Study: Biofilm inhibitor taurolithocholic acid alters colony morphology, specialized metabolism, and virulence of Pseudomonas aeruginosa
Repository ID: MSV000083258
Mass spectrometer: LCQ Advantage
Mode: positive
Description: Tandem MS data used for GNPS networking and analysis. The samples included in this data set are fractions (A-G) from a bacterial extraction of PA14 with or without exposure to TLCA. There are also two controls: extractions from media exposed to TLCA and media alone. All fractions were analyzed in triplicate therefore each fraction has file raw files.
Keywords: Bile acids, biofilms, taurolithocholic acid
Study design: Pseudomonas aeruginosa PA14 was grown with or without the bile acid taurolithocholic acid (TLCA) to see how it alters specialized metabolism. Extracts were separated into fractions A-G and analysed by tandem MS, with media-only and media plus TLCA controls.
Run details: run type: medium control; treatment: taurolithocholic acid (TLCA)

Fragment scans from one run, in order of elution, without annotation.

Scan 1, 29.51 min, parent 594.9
```text
{222.4, 280}
{356.8, 523}
{366.4, 260}
{383.3, 683}
{412.4, 332}
{447.2, 210}
{454.6, 181}
{478.0, 1000}
{480.9, 401}
{482.8, 895}
{485.3, 698}
{491.8, 139}
{498.3, 920}
{521.5, 209}
{528.5, 715}
{538.9, 271}
{548.4, 214}
{551.0, 141}
{595.2, 308}
```

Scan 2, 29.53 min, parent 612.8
```text
{220.8, 39}
{238.1, 31}
{266.7, 37}
{268.8, 31}
{280.8, 52}
{282.7, 35}
{284.6, 134}
{285.7, 41}
{286.6, 113}
{298.6, 74}
{300.6, 59}
{354.8, 571}
{355.8, 517}
{356.8, 1000}
{370.4, 40}
{371.4, 57}
{372.7, 53}
{374.3, 38}
{386.4, 40}
{388.3, 28}
{578.8, 61}
{594.5, 101}
```

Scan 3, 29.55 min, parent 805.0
```text
{301.0, 25}
{401.8, 35}
{412.9, 1000}
{414.0, 703}
{472.2, 82}
{528.8, 24}
{609.2, 73}
{662.3, 58}
{701.4, 37}
{732.0, 24}
{743.3, 26}
{768.2, 36}
{787.3, 110}
{790.9, 23}
{805.3, 184}
```

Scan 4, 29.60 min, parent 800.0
```text
{428.5, 269}
{450.6, 250}
{525.6, 352}
{543.1, 542}
{564.3, 295}
{573.4, 1000}
{592.3, 546}
{609.6, 619}
{616.0, 553}
{635.7, 471}
{656.1, 362}
{677.3, 393}
{685.5, 264}
{696.8, 261}
{707.3, 467}
{731.2, 234}
{737.9, 240}
{752.5, 166}
{754.9, 508}
{766.6, 535}
{782.4, 329}
{785.2, 557}
```

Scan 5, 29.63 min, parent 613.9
```text
{223.1, 482}
{287.8, 370}
{288.8, 549}
{298.1, 451}
{355.9, 698}
{356.7, 1000}
{359.0, 672}
{362.0, 291}
{373.9, 268}
{375.1, 807}
{385.5, 328}
{390.8, 365}
{418.0, 500}
{421.6, 308}
{462.4, 775}
{540.7, 824}
{557.2, 414}
{574.7, 567}
{579.7, 441}
{595.9, 321}
{610.7, 714}
{614.2, 289}
```

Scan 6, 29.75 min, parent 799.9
```text
{350.7, 158}
{390.9, 217}
{433.6, 1000}
{473.1, 107}
{594.8, 224}
{605.3, 655}
{669.9, 681}
{688.6, 589}
{722.6, 440}
{728.2, 119}
{744.4, 69}
{756.0, 830}
{782.4, 129}
```

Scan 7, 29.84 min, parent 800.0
```text
{372.2, 71}
{408.8, 209}
{446.6, 109}
{491.1, 235}
{517.2, 130}
{571.0, 302}
{603.5, 216}
{604.4, 625}
{677.9, 171}
{717.9, 278}
{723.1, 50}
{753.9, 210}
{756.3, 96}
{763.5, 238}
{770.8, 280}
{778.9, 144}
{780.9, 420}
{781.6, 74}
{785.2, 33}
{799.9, 1000}
```

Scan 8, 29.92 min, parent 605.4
```text
{242.0, 50}
{278.7, 48}
{306.5, 80}
{353.9, 48}
{361.1, 27}
{362.4, 156}
{369.5, 42}
{409.9, 177}
{410.7, 28}
{416.7, 27}
{418.3, 201}
{425.7, 80}
{437.0, 39}
{447.2, 31}
{482.6, 109}
{483.3, 38}
{493.1, 740}
{493.9, 34}
{549.1, 1000}
{581.8, 33}
{595.0, 959}
{595.9, 60}
```

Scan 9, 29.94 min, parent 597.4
```text
{186.6, 121}
{242.3, 186}
{296.9, 109}
{298.3, 499}
{305.4, 141}
{310.7, 177}
{352.9, 154}
{354.2, 758}
{371.9, 108}
{407.0, 90}
{410.1, 441}
{410.8, 124}
{448.6, 123}
{465.9, 134}
{466.7, 499}
{483.2, 123}
{484.8, 813}
{541.0, 580}
{578.8, 1000}
{593.0, 112}
{595.2, 117}
{597.1, 171}
```

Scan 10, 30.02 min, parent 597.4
```text
{186.5, 128}
{242.5, 216}
{251.0, 125}
{297.8, 241}
{298.5, 371}
{353.7, 131}
{354.5, 605}
{372.1, 158}
{409.6, 121}
{410.3, 600}
{417.8, 133}
{440.3, 201}
{448.5, 248}
{466.7, 524}
{483.3, 159}
{484.1, 139}
{484.9, 336}
{498.4, 113}
{541.2, 804}
{578.9, 1000}
{594.6, 122}
{597.0, 229}
```

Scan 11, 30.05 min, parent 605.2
```text
{185.9, 31}
{278.9, 51}
{305.0, 34}
{306.3, 118}
{349.6, 25}
{362.8, 54}
{370.9, 45}
{380.7, 31}
{409.9, 234}
{416.4, 33}
{417.6, 142}
{418.4, 56}
{425.6, 99}
{437.1, 101}
{447.0, 45}
{464.4, 45}
{482.8, 125}
{492.9, 869}
{549.0, 1000}
{558.8, 39}
{595.0, 814}
{604.9, 113}
```
